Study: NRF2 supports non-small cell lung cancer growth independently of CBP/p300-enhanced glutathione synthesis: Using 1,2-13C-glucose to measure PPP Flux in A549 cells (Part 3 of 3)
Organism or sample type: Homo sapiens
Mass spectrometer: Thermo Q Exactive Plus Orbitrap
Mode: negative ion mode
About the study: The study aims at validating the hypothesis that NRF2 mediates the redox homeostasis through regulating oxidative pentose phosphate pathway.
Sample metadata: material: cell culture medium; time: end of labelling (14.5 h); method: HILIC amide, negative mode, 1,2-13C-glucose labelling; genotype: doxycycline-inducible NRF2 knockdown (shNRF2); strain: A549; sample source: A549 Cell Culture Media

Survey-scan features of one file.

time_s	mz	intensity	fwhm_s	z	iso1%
435	276.931	7.9e4	32	-	-
435	134.046	1.3e6	29	-	-
436	137.939	9.9e5	4	-	-
436	136.990	6.3e5	16	-	-
436	154.994	1.7e5	22	-	-
436	116.923	1.1e5	3	-	-
436	169.876	9.3e4	18	-	-
436	116.968	1.5e5	5	-	-
437	99.924	1.4e5	1	-	-
437	172.965	1.1e5	3	-	-
437	95.980	8.2e4	5	-	-
437	116.887	1.3e5	3	-	-
437	60.001	1.3e5	3	-	-
437	172.885	8.4e4	2	-	-
437	76.968	1.5e5	3	-	-
437	154.940	1.1e5	3	-	-
438	61.019	1.6e5	2	-	-
438	116.923	1.3e5	4	-	-
438	60.019	2.3e5	2	-	-
438	99.924	1.9e5	2	-	-
438	173.031	1.0e5	5	-	-
438	172.949	9.8e4	4	-	-
438	60.031	1.5e5	5	-	-
438	155.007	1.4e5	8	-	-
438	155.063	1.3e5	5	-	-
438	125.899	1.9e5	5	-	-
438	172.965	1.1e5	3	-	-
440	116.933	4.1e5	8	-	-
440	155.007	1.4e5	6	-	-
440	172.883	9.3e4	3	-	-
440	76.968	1.5e5	2	-	-
440	210.900	1.1e5	2	-	-
440	154.993	1.6e5	10	-	-
440	116.923	1.2e5	4	-	-
441	172.949	1.0e5	2	-	-
441	137.026	9.6e4	6	-	-
441	172.964	9.5e4	2	-	-
441	118.926	5.9e5	72	-	-
441	76.969	1.7e5	3	-	-
442	116.968	1.5e5	3	-	-
442	155.063	1.3e5	3	-	-
442	116.923	1.3e5	4	-	-
442	173.031	1.1e5	3	-	-
442	94.979	1.6e6	12	-	-
442	137.939	1.0e6	7	-	-
442	99.924	2.1e5	7	-	-
442	125.899	1.7e5	4	-	-
442	384.389	8.1e4	1	-	-
444	282.545	1.1e5	3	-	-
444	154.995	1.1e5	3	-	-
444	172.964	1.0e5	7	-	-
445	137.026	1.2e5	2	-	-
445	125.899	1.9e5	3	-	-
445	116.968	1.6e5	5	-	-
445	94.979	1.6e6	3	-	-
445	155.063	1.4e5	5	-	-
445	155.007	1.3e5	10	-	-
445	169.876	8.3e4	6	-	-
445	116.933	3.9e5	2	-	-
445	116.923	1.3e5	4	-	-
445	172.949	9.7e4	4	-	-
446	116.930	3.2e5	1	-	-
446	125.899	1.9e5	1	-	-
446	76.969	1.7e5	3	-	-
446	383.317	1.3e5	2	-	-
446	137.026	1.0e5	6	-	-
446	154.940	8.8e4	3	-	-
446	136.990	6.8e5	35	-	-
446	173.030	1.1e5	5	-	-
447	116.933	4.1e5	2	-	-
447	137.939	9.5e5	2	-	-
447	116.923	1.4e5	5	-	-
448	99.924	2.1e5	3	-	-
448	125.899	2.3e5	4	-	-
448	172.884	1.0e5	8	-	-
450	60.019	2.4e5	3	-	-
450	383.066	1.2e5	2	-	-
450	94.979	1.5e6	3	-	-
450	60.031	1.6e5	3	-	-
450	61.019	1.6e5	6	-	-
450	116.968	1.6e5	3	-	-
450	155.063	1.4e5	3	-	-
450	173.031	9.5e4	3	-	-
450	116.933	4.1e5	5	-	-
451	243.368	8.7e4	4	-	-
451	116.886	1.5e5	3	-	-
451	169.876	1.0e5	17	-	-
452	383.317	1.0e5	3	-	-
452	137.939	9.7e5	5	-	-
453	121.029	3.1e5	1	-	-
453	155.007	1.4e5	16	-	-
453	60.001	1.4e5	3	-	-
453	172.964	1.0e5	8	-	-
453	377.731	9.3e4	12	-	-
453	125.899	2.4e5	3	-	-
454	116.933	4.1e5	1	-	-
454	154.993	1.6e5	8	-	-
454	137.026	1.2e5	10	-	-
454	116.923	1.3e5	7	-	-
455	94.979	1.5e6	4	-	-
